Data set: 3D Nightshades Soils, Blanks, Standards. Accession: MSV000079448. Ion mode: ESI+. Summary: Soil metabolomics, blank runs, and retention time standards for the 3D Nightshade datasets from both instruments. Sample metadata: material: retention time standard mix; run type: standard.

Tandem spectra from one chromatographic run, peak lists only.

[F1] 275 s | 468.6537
main peaks, over 20%: 319.0955	328.1006. other peaks, up to 20%: 268.0956	269.0998	320.0976	329.1034	370.0925	388.1054	468.6522.

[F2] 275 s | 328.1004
main peaks, over 20%: 268.0956	319.0939	328.0997. other peaks, up to 20%: 184.1103	212.1073	269.0996	280.0591	286.1067	298.0708	310.0712	314.0792	316.0838	320.0948	321.0903.

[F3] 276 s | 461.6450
main peaks, over 20%: 268.0948	319.0943	328.0999. other peaks, up to 20%: 269.0989	311.1067	312.0867	319.1620	320.0986	321.0914	322.0998	329.1016	330.0944	356.0740	370.0952	374.0837	388.1064	419.0692.

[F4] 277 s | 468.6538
main peaks, over 20%: 319.0945	328.1004. other peaks, up to 20%: 268.0973	319.1523	320.0975	321.0956	322.1038	329.1031	330.0946	340.1083	346.0905	356.0733	370.0977	388.1067	468.6569.

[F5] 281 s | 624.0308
main peaks, over 20%: 622.0281. other peaks, up to 20%: 322.1028	331.9532	413.9757	455.9857	475.9912	477.9886	540.0034	558.0152	624.0305.

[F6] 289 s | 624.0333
main peaks, over 20%: 622.0297. other peaks, up to 20%: 331.9525	333.9474	351.9582	393.9694	413.9745	415.9723	455.9868	475.9953	477.9872	540.0054	558.0170	624.0283.

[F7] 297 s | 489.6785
main peaks, over 20%: 319.0962	328.1022	333.1126	342.1182	489.6784. other peaks, up to 20%: 268.0969	269.0998	305.0802	314.0859	320.0992	329.1045	334.1145	343.1199	388.1054.

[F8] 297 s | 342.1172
main peaks, over 20%: 268.0964	342.1149. other peaks, up to 20%: 184.1109	212.1061	213.1078	240.0691	258.0807	269.0992	270.1042	276.0912	280.0637	286.1059	292.1037	298.0718	305.0785	314.0860	315.0911	316.0837	317.0864	319.0959	327.0800	328.1007	329.1069	333.1124	334.0957.

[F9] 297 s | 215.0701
main peaks, over 20%: 184.1119	189.5461	194.5549	203.5624	212.1055. other peaks, up to 20%: 185.5487	204.5672	212.5646.

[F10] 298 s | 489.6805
main peaks, over 20%: 319.0968	328.1026	333.1131	342.1185. other peaks, up to 20%: 268.0974	269.0995	305.0810	314.0860	329.1031	334.1144	335.1089	343.1200	370.0956	489.6789.

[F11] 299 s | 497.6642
main peaks, over 20%: 268.0969	341.0987	342.0989	370.0733	386.0680. other peaks, up to 20%: 269.0999	286.1078	327.0822	328.0821	329.0328	329.0821	340.1005	343.0969	368.0749	371.0759	374.0648	387.0719	388.0682	414.0988.

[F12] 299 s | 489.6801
main peaks, over 20%: 319.0963	328.1024	333.1128	342.1182	489.6792. other peaks, up to 20%: 268.0964	269.0993	305.0800	314.0861	329.1035	334.1138	343.1199	370.0949.

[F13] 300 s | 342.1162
main peaks, over 20%: 268.0965	328.1005	342.1168. other peaks, up to 20%: 184.1115	212.1056	240.0688	258.0806	269.0988	270.1030	276.0900	286.1073	298.0734	305.0804	306.1031	314.0848	316.0837	319.0951	320.1056	327.0835	329.1038	333.1117	334.0933	335.1042.

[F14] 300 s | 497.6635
main peaks, over 20%: 268.0962	341.0981	342.0974	386.0668. other peaks, up to 20%: 269.0995	270.1015	286.1032	287.1097	314.0673	327.0830	328.0804	329.0827	330.0288	336.1208	340.0992	342.0426	343.0945	344.0948	348.0363	358.0321	368.0760	370.0714	371.0743	374.0672	387.0664	388.0680	414.0957.

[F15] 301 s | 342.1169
main peaks, over 20%: 268.0970	269.0984	328.1004	342.1165. other peaks, up to 20%: 172.1135	184.1137	212.1082	240.0682	242.1155	258.0795	270.1030	276.0897	280.0645	286.1053	287.1087	294.1023	298.0749	305.0787	314.0840	315.0878	316.0856	317.0898	319.0945	324.0495	325.1168	327.0833	329.0983	330.0265	333.1101	334.0988.

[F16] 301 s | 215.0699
main peaks, over 20%: 171.5353	176.5449	180.5439	184.1113	189.5468	194.5546	203.5619	212.1047. other peaks, up to 20%: 162.5291	185.5499	198.5482	204.0618	212.5663.

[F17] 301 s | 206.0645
main peaks, over 20%: 148.0861	171.5358	184.1134	189.5447	203.5631.

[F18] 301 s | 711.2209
main peaks, over 20%: 336.1192	398.0892	399.0923	416.1002	417.1028. other peaks, up to 20%: 268.0948	276.0894	298.0715	316.0869	328.0938	334.0930	337.1231	346.0940	370.0582	388.0701	400.0932	418.0999.

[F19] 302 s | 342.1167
main peaks, over 20%: 268.0958	314.0836	328.1002	333.1108	342.1154. other peaks, up to 20%: 212.1102	258.0820	269.0986	276.0896	280.0607	286.1100	298.0758	305.0813	316.0827	319.0923	327.0696	330.0261	334.1036.

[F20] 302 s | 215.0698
main peaks, over 20%: 184.1121	189.5469	194.5552	203.5617. other peaks, up to 20%: 171.5342	176.5445	180.5461	185.5516	212.1039	212.5713.

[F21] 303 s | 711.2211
main peaks, over 20%: 398.0909	416.1001. other peaks, up to 20%: 316.0811	334.0998	336.1186	337.1208	360.0723	370.0585	388.0682	399.0934	400.0935	417.1037	418.1039.

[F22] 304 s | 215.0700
main peaks, over 20%: 111.1177	131.9300	162.0922	184.1121	190.0876	204.0668	212.1066.

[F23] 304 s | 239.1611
main peaks, over 20%: 184.1114	190.0492	195.0612	204.0627	212.1084	239.1615.

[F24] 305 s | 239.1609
main peaks, over 20%: 172.0393	190.0473	195.0634	204.0638	239.1586.

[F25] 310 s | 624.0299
main peaks, over 20%: 622.0292. other peaks, up to 20%: 351.9625	393.9688	413.9737	415.9717	455.9883	475.9911	477.9895	540.0037	541.0059	558.0139	624.0332.

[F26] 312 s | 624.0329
main peaks, over 20%: 622.0282. other peaks, up to 20%: 331.9536	393.9688	413.9768	415.9683	455.9853	475.9946	477.9881	540.0040	541.0024	558.0165	624.0322.

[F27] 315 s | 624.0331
main peaks, over 20%: 622.0295. other peaks, up to 20%: 331.9492	393.9702	413.9750	415.9693	455.9869	475.9909	477.9867	540.0056	541.0129	558.0152	624.0343.

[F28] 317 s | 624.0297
main peaks, over 20%: 622.0289. other peaks, up to 20%: 289.9416	331.9546	393.9660	413.9747	455.9879	475.9912	477.9873	540.0037	541.0024	558.0148	624.0345.

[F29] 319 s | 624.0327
main peaks, over 20%: 622.0286. other peaks, up to 20%: 393.9684	413.9747	415.9706	455.9883	475.9909	477.9888	540.0056	558.0172	624.0289.

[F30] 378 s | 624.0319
main peaks, over 20%: 622.0294. other peaks, up to 20%: 311.9494	331.9521	393.9707	413.9783	415.9700	455.9888	475.9952	477.9901	540.0060	541.0076	558.0154	624.0270.
